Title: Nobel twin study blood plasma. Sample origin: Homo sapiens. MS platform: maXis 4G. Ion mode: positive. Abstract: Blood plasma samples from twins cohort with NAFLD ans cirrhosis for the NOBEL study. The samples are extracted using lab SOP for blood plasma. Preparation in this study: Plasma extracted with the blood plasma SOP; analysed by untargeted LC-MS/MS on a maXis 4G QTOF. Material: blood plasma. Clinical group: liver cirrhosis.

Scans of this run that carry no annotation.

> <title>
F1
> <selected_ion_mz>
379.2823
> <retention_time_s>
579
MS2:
99.080  8.8
124.983  10.3
163.115  9.6
174.989  10.1
219.008  10.5
288.036  9.4
297.108  9.0
337.184  18.2
339.164  9.9
339.189  9.6
355.211  11.8
377.263  19.7
377.300  17.3
379.285  100.0

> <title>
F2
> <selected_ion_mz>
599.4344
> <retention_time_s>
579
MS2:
119.958  8.7
195.141  9.2
210.057  11.9
282.210  10.9
319.198  23.7
319.231  13.9
337.202  100.0
338.205  14.5
339.226  9.4
355.216  16.0
357.238  9.8
478.324  12.2
504.348  10.9
559.713  11.5

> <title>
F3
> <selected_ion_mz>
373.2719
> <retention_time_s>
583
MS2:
131.093  10.1
142.999  7.9
185.014  12.0
191.009  7.9
199.002  7.7
220.030  10.3
239.059  10.5
265.218  7.7
331.303  25.7
332.313  13.3
337.165  14.8
355.070  7.9
371.296  16.7
373.272  100.0

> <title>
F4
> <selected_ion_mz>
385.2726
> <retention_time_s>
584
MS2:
135.981  12.4
139.006  17.3
143.004  14.7
163.052  10.9
175.146  11.9
176.138  12.2
184.076  21.3
185.008  15.5
189.023  10.9
225.039  18.0
229.164  13.2
247.050  10.7
260.098  10.7
385.273  100.0

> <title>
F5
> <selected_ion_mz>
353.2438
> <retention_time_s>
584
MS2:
75.024  5.7
81.069  5.4
113.078  9.3
118.085  10.3
137.129  6.5
184.071  24.4
201.124  5.4
223.088  6.0
227.039  6.0
264.267  12.2
315.290  6.3
331.293  10.9
332.311  6.0
353.246  100.0

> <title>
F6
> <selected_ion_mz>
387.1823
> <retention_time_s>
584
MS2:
99.076  12.1
121.104  12.4
140.984  15.4
154.000  16.0
174.986  13.0
187.000  16.3
189.004  28.1
198.997  17.8
203.019  18.1
213.039  19.0
227.035  12.1
277.087  13.9
385.182  21.1
385.273  100.0

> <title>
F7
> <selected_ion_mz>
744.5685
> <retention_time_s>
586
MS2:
125.000  6.5
184.073  100.0
185.075  3.7
186.072  1.8
267.039  1.5
339.219  1.6
405.128  1.7
464.246  1.6
478.335  1.8
566.231  1.5
601.434  1.6
601.522  1.8
630.345  1.8
742.587  3.0

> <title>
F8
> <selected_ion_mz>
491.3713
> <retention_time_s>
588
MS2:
102.063  19.1
119.087  39.1
161.130  34.2
163.106  18.7
175.150  31.6
221.152  24.9
403.371  23.1
411.355  24.0
415.358  24.0
431.352  21.8
455.354  20.4
473.372  27.1
489.358  100.0
491.378  69.3

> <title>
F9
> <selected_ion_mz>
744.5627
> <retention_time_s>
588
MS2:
86.097  2.1
124.999  10.4
127.004  1.6
184.073  100.0
185.079  5.7
204.087  1.7
248.257  1.7
282.179  1.8
371.908  1.6
413.272  1.7
578.385  1.8
725.590  1.8
742.570  2.7
744.552  9.0

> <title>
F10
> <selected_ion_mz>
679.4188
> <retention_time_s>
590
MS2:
82.024  2.0
95.084  2.1
151.084  2.2
184.073  5.0
185.083  2.0
219.174  2.1
399.769  2.1
401.227  2.3
451.755  1.9
492.407  2.4
523.281  2.3
676.450  2.5
677.406  14.9
679.417  100.0

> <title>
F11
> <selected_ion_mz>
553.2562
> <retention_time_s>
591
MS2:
95.010  7.1
115.965  14.0
141.069  6.9
181.026  7.7
247.935  12.9
342.275  6.8
352.196  7.3
418.297  6.8
515.477  7.1
537.000  7.6
537.491  8.7
551.324  11.7
551.383  8.2
553.258  100.0

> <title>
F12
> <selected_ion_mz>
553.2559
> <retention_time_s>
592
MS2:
95.009  5.4
133.084  6.7
139.150  5.5
151.114  8.6
153.049  5.3
167.075  5.4
168.944  5.5
397.277  6.4
419.189  5.8
480.995  7.6
521.413  5.4
527.984  13.4
536.986  6.4
553.260  100.0

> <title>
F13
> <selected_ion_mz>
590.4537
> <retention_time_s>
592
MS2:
104.106  66.9
119.956  7.8
124.998  8.3
163.012  7.8
184.072  30.6
189.089  7.4
210.949  9.1
241.102  7.4
310.240  8.9
423.249  9.8
489.401  8.9
587.416  9.3
588.444  25.9
590.456  100.0

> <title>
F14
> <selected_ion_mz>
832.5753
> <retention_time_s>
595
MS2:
86.096  1.9
124.999  7.7
146.980  1.6
166.062  1.5
184.073  100.0
185.076  5.2
575.504  5.0
576.500  2.5
649.517  2.1
653.474  1.9
802.537  1.8
820.554  1.8
830.566  10.7
832.576  12.7

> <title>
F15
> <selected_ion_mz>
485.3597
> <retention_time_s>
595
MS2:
109.062  3.5
177.165  3.7
184.076  7.3
211.064  4.5
281.132  3.7
294.106  5.3
321.240  14.3
321.336  3.8
345.231  5.4
388.236  5.2
478.322  3.6
479.338  4.6
483.233  4.2
485.359  100.0

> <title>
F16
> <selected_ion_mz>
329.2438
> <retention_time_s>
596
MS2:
81.069  9.1
111.122  15.0
117.068  10.0
130.999  14.4
145.067  10.2
147.117  18.6
167.101  8.3
185.095  15.2
191.105  12.5
221.882  11.9
295.233  9.7
314.296  10.0
327.264  9.1
329.247  100.0

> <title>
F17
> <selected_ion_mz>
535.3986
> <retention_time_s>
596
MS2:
121.099  10.4
147.120  13.0
184.073  11.1
283.191  8.2
307.133  8.4
339.249  34.6
340.246  14.9
423.315  9.8
427.967  8.7
483.381  10.2
498.256  9.8
521.415  18.0
533.392  22.9
535.401  100.0

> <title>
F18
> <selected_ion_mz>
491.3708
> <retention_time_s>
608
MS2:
95.088  3.6
119.083  2.9
133.095  4.3
159.073  3.0
251.200  3.9
268.140  4.1
315.258  2.9
321.246  3.1
375.288  2.9
457.366  5.1
475.383  6.7
475.421  3.6
489.355  18.8
491.371  100.0

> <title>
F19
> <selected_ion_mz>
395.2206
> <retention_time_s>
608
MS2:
116.970  20.5
124.984  22.4
173.007  23.2
184.074  100.0
191.219  21.3
261.938  22.8
313.171  39.2
331.178  26.2
333.169  33.1
349.188  65.4
351.078  21.3
351.189  20.9
367.200  60.4
372.204  49.4

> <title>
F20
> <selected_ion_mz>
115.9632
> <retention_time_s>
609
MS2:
92.948  12.3
115.963  100.0

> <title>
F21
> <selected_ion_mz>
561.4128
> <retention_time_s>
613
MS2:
173.078  3.4
273.125  2.3
294.897  2.5
337.229  2.5
391.180  2.3
425.244  2.5
488.567  2.5
525.304  9.0
527.313  3.2
556.842  2.5
559.135  12.5
559.401  3.7
559.513  4.0
561.414  100.0

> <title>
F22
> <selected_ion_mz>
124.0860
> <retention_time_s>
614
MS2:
108.060  8.0
124.088  100.0

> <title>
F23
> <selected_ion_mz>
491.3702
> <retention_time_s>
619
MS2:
95.085  1.2
155.107  0.9
209.113  2.7
211.131  1.3
247.158  1.1
303.230  1.3
321.240  5.1
405.372  1.0
415.360  1.2
433.373  4.0
457.374  1.2
475.380  1.1
489.355  15.4
491.372  100.0

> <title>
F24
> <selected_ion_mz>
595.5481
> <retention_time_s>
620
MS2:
99.087  7.0
137.098  9.0
149.095  7.4
181.023  7.4
183.138  7.4
235.124  7.0
259.207  7.3
295.219  9.1
343.270  9.0
391.195  9.0
416.359  7.1
557.448  15.2
578.533  11.5
595.548  100.0

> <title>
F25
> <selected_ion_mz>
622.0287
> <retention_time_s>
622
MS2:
104.096  4.6
123.997  4.7
140.065  4.6
184.070  5.1
228.913  5.5
269.938  8.4
288.166  4.8
340.767  6.1
477.992  6.3
540.004  10.2
558.019  8.1
619.414  4.7
620.334  4.9
622.028  100.0

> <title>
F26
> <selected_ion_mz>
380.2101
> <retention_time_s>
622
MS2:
167.034  19.5
174.992  30.2
181.055  15.3
184.071  18.2
189.004  52.6
199.025  30.8
236.241  24.4
339.181  32.2
340.185  14.3
341.177  19.8
357.191  100.0
358.203  16.9
359.196  22.1
378.266  14.3

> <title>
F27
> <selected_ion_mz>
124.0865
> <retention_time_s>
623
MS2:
84.066  4.5
95.085  3.8
124.086  100.0

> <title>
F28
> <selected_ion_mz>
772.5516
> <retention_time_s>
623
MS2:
86.095  2.7
124.999  6.1
184.072  100.0
185.077  8.5
754.541  13.9
755.543  7.4
756.542  1.4
760.580  1.5
768.577  2.0
769.597  2.1
770.605  13.3

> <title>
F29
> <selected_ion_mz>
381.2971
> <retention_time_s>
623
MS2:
86.097  4.1
139.146  4.0
144.993  5.8
154.969  4.9
184.077  13.4
199.028  5.8
205.023  4.1
338.346  17.4
339.183  7.9
340.229  4.3
342.191  5.3
357.194  4.5
358.209  4.4
381.299  100.0

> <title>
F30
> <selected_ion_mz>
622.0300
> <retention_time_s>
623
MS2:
228.907  5.2
246.895  4.5
247.929  4.2
267.940  5.2
349.960  5.2
393.962  4.5
411.980  4.3
432.747  4.4
475.982  7.2
477.993  5.2
540.010  13.9
584.969  4.0
601.953  4.1
622.030  100.0
